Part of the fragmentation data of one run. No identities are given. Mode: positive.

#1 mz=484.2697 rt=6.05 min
strong (>30%): 211.1337 197.1180 484.2695
medium (5-30%): 212.1376 198.1214 196.1118 210.1274 469.2465

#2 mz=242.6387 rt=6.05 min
strong (>30%): 197.1177
medium (5-30%): 196.1115 198.1207 211.1331 182.0931
weak (<5%): 163.0605 183.1023

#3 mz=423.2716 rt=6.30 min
strong (>30%): 423.2708
medium (5-30%): 156.0756 252.2687 77.0417 353.2030 362.3489
weak (<5%): 237.1419 105.0672 197.0260 234.1416 98.9768 172.8737 86.1018 225.0725 135.1202 301.0296 205.1222 170.0900 243.2120 269.2032 354.2066 167.0085 218.9156 230.9159 255.2028 331.9615 162.9051 117.9572

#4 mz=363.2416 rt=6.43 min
strong (>30%): 197.1173 211.1339
medium (5-30%): 212.1348 198.1268 196.1109 210.1245 100.1109 81.0845 202.0993 144.0811 130.0797 292.0813 93.0749 199.1357 348.0804 316.3362 179.1006 269.0513 169.1053 186.1191 137.1430 279.3481 234.1068 203.0943 313.1811 207.9481 236.9358 314.1765

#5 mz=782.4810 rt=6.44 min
strong (>30%): 197.1185
medium (5-30%): 198.1226 470.2570 209.1171 471.2557 469.2446 196.1105 391.2427
weak (<5%): 183.1004 573.0384 126.0532 110.0606 160.0856 364.0704 369.1865 599.6323 631.9818 189.1371 333.0664 586.3738 459.2293 625.8681 464.8009 585.1735 622.0150 165.1243 320.2196 120.0799

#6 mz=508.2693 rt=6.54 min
strong (>30%): 508.2687 235.1325 236.1416
medium (5-30%): 491.3799 237.1438 268.1347 335.2041 234.1250 221.1555 461.3676 130.0885 121.1029 319.2182 313.9426 218.8645 160.9684 204.9992 455.2830 131.0019 290.9673 207.1722 189.1593 211.0624 133.0310 181.1205 448.8570 200.9052 253.1377

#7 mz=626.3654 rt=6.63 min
strong (>30%): 623.0306 624.0367
medium (5-30%): 292.3001 534.3156 541.0090 293.3051 622.0259 286.0645 456.9881 390.2789
weak (<5%): 207.0037 559.0231 197.1207 542.0121 478.9907

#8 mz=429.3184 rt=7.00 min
strong (>30%): 429.3177
medium (5-30%): 115.0349 337.2705 116.0388
weak (<5%): 324.3240 267.1770 149.0994 243.1570 93.0721 427.3184 212.0301 263.0172 289.0870 332.9305 343.2690 158.9550 249.1578 402.3146 191.0659 365.0185 203.9363 268.0933 331.2661 190.0472 244.0876 316.2588 175.9000 261.0890

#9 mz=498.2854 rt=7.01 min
strong (>30%): 197.1180 211.1340
medium (5-30%): 184.9538 198.1250 196.1114 327.2868 498.2888
weak (<5%): 225.1538 231.0516 118.9640 431.3220 109.0999 483.2586 157.0910 185.1209 265.1886 407.0812 151.0287 259.2451

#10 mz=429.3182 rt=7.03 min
strong (>30%): 429.3195
medium (5-30%): 149.0966 115.0372 119.0854 181.0957 161.1321 102.0536 209.1353 131.0836 145.1075 91.0600 171.1148 199.1420 172.1197 189.1654 202.1323 168.0848 105.0729 367.7356 193.0952 133.0681 312.6834 291.7959 319.8248 389.3404 141.1232 159.1162 195.1123

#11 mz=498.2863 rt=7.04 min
strong (>30%): 211.1337 197.1180 498.2844
medium (5-30%): 212.1373 198.1217 210.1272
weak (<5%): 196.1113

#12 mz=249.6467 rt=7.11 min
strong (>30%): 197.1174
medium (5-30%): 196.1106 198.1239 211.1313 181.0857 212.1394
weak (<5%): 182.0922 183.1048 146.0591 170.0927

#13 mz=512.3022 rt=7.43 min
strong (>30%): 211.1340
medium (5-30%): 197.1177 512.3024 212.1371 210.1260 239.1642
weak (<5%): 198.1219 196.1126

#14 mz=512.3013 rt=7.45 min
strong (>30%): 211.1337 197.1176
medium (5-30%): 212.1376 512.2997 210.1281 239.1659 196.1093
weak (<5%): 198.1212 497.2814

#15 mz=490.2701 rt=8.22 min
strong (>30%): 211.1338
medium (5-30%): 197.1162 212.1378 210.1264 436.2455 353.6987 402.7084 258.0509 214.1207 227.1804 488.3329
weak (<5%): 206.8721 389.7603 221.1601 346.6785 164.0745 215.1408 268.9301 346.1866 274.1315 226.9466 422.2324 433.0974 435.0494 221.1231 132.9984 354.7298 327.1910

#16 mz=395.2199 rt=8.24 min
strong (>30%): 174.9910 189.0054 177.0029 148.9623
medium (5-30%): 173.0113 170.9974 158.9957 203.0194 185.0114 191.0048 167.0355 156.9778 331.1766 181.0511 313.1685 349.1911 161.0090 195.0655 116.9717 153.0212 143.0014 367.1937 116.9843 209.0871 199.0282 134.9930 140.9840 178.9965

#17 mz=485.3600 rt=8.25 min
strong (>30%): 485.3578
medium (5-30%): 197.1161 187.0340
weak (<5%): 173.0564 330.1022 197.1428 362.1773 466.3284 213.0113 246.9859 367.7957 370.3467 184.0850 206.9366 316.0157 259.1682 389.2755 121.0937 136.0754 357.2703 188.0355 212.9391 221.9874 483.3074

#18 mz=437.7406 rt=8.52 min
strong (>30%): 211.1334 235.0977
medium (5-30%): 212.1376 236.1011 210.1296

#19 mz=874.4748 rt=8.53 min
strong (>30%): 211.1338
medium (5-30%): 212.1371 210.1273

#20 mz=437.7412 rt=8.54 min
strong (>30%): 211.1351 235.0968
medium (5-30%): 212.1389 210.1263 236.1015 234.0917
weak (<5%): 237.1182 345.1683

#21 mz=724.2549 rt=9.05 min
strong (>30%): 683.2295 685.2275 684.2314
medium (5-30%): 686.2393 669.2080
weak (<5%): 313.2690 627.1685 227.2005

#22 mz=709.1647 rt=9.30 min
strong (>30%): 707.1674 709.1737
medium (5-30%): 359.0736 184.0750 158.9889 115.9650 622.0391 298.2216 360.0654 162.0605 474.1322 363.0370 291.9830 222.1517 202.9034 335.8969 370.7913 540.0153

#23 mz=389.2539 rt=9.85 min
strong (>30%): 389.2500
medium (5-30%): 387.2391 184.8858 331.2141 167.0548 215.1784
weak (<5%): 271.8570

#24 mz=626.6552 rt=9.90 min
strong (>30%): 624.0316 623.0187
medium (5-30%): 541.0084 625.0536 355.0696 456.9957 477.9833 293.0993 321.1537 277.1692 540.0125 496.0238 200.8720 209.0339 417.9790 560.0161 229.9516 457.9722 120.0100 140.0690 594.3740 225.0408 257.9230 306.3057
weak (<5%): 623.1055 447.7088 414.2807 538.8095

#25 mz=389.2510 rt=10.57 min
strong (>30%): 389.2542
medium (5-30%): 387.2420 387.1885 159.0215 184.9836 259.2006 322.9097 190.9115 280.1664 223.0518 160.0331 162.9010

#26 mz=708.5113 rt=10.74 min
strong (>30%): 495.2650 607.3914 551.3286 663.4556 608.3923
medium (5-30%): 552.3294 664.4626 496.2740 439.2029 665.4524 176.0644 609.3970
weak (<5%): 497.2693 553.3457 196.8659

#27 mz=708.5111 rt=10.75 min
strong (>30%): 551.3275 495.2654 607.3922 663.4506 608.3918 552.3311
medium (5-30%): 496.2717 664.4539 440.2014 439.2074 609.3904 553.3268 665.4520
weak (<5%): 497.2679 383.1397

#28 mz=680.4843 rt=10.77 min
strong (>30%): 495.2638 551.3289 607.3944 663.4508
medium (5-30%): 439.2127 552.3328 608.3890 496.2715 664.4587 383.1403 609.4092 440.2015 387.0311
weak (<5%): 284.8118 175.0317 300.8542 206.8988 551.4490 554.3410 310.2830 157.0241 476.9660 384.7352 665.4434 549.1654 199.9500 544.9974 170.0338

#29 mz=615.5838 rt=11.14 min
strong (>30%): 615.5800
medium (5-30%): 175.0297 559.5157 587.3373 275.0154 411.7750 176.0620 350.8708 140.8983 212.9797 239.0038 303.9300 170.0251 369.1899 277.1847 341.1212 496.2766

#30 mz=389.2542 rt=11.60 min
strong (>30%): 389.2515
medium (5-30%): 387.2662 387.2379 331.2097 80.9476 255.0196 215.0901 186.9120 174.0113

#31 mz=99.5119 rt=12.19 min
strong (>30%): 78.9297 94.9444

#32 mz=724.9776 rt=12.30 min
strong (>30%): 701.9586 703.9565
medium (5-30%): 683.9514 711.9582 681.9504 702.9671 582.0156 713.9585 602.0208 685.9529 637.9507 704.9671
weak (<5%): 712.9528 724.9833

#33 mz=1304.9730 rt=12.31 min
strong (>30%): 701.9612 703.9600
medium (5-30%): 683.9510 1304.9731 702.9675 711.9556 685.9597
weak (<5%): 704.9609 713.9554

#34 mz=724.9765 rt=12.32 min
strong (>30%): 701.9615 703.9608
medium (5-30%): 683.9509 711.9545 702.9642 681.9518 582.0159 602.0228 685.9499 713.9504
weak (<5%): 704.9564 637.9537 639.9414 724.9873

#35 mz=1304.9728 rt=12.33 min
strong (>30%): 701.9606 703.9611
medium (5-30%): 1304.9753 683.9493 702.9654 711.9579 685.9442 713.9533
weak (<5%): 704.9667

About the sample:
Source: Mus musculus
MS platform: impact
Extract: methanol-water (1:1)
Health: healthy
Material: caecum tissue
Method: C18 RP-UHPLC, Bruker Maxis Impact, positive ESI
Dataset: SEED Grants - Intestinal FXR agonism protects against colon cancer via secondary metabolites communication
